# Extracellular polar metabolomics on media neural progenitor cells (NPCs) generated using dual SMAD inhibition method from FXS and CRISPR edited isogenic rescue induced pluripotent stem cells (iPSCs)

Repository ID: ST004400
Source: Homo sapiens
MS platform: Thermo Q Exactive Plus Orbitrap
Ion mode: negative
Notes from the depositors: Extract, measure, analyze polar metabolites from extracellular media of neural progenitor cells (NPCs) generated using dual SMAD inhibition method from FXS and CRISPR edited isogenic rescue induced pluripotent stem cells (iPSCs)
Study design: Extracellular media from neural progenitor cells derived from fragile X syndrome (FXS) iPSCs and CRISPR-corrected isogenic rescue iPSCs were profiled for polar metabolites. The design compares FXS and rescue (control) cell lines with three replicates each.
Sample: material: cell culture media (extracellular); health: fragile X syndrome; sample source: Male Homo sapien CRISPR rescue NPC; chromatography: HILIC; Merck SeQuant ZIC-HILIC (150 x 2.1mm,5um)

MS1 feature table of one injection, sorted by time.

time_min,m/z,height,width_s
13.04,521.328,3.8e5,14
13.04,174.101,2.8e5,23
13.04,347.216,2.8e5,16
13.04,485.027,1.5e5,27
13.04,347.070,1.3e5,23
13.04,134.017,7.2e4,24
13.05,543.297,1.3e5,17
13.05,559.275,5.9e4,19
13.07,169.097,3.8e5,40
13.07,195.086,3.4e5,33
13.07,515.221,6.0e4,9
13.09,145.061,2.8e5,48
13.09,154.061,2.1e5,33
13.09,94.982,1.7e5,19
13.09,178.059,1.5e5,27
13.09,178.072,8.0e4,78
13.12,172.951,1.2e5,33
13.14,170.081,6.8e4,188
13.14,384.193,6.7e4,32
13.16,229.062,9.3e4,32
13.16,195.050,9.1e4,179
13.19,91.039,6.6e4,17
13.19,391.180,5.9e4,26
13.21,235.079,6.2e4,36
13.21,150.055,5.9e4,33
13.24,220.083,6.4e4,13
13.24,152.071,6.2e4,10
13.24,115.050,6.1e4,32
13.26,155.946,6.4e5,204
13.26,76.003,8.7e4,9
13.26,157.013,6.7e4,7
13.28,172.950,1.4e5,22
13.28,172.950,1.1e5,25
13.28,110.071,1.0e5,50
13.28,168.066,6.2e4,63
13.29,272.883,1.6e5,63
13.31,136.050,6.2e5,12
13.31,120.056,5.6e5,42
13.31,133.050,5.3e5,39
13.31,175.062,3.9e5,19
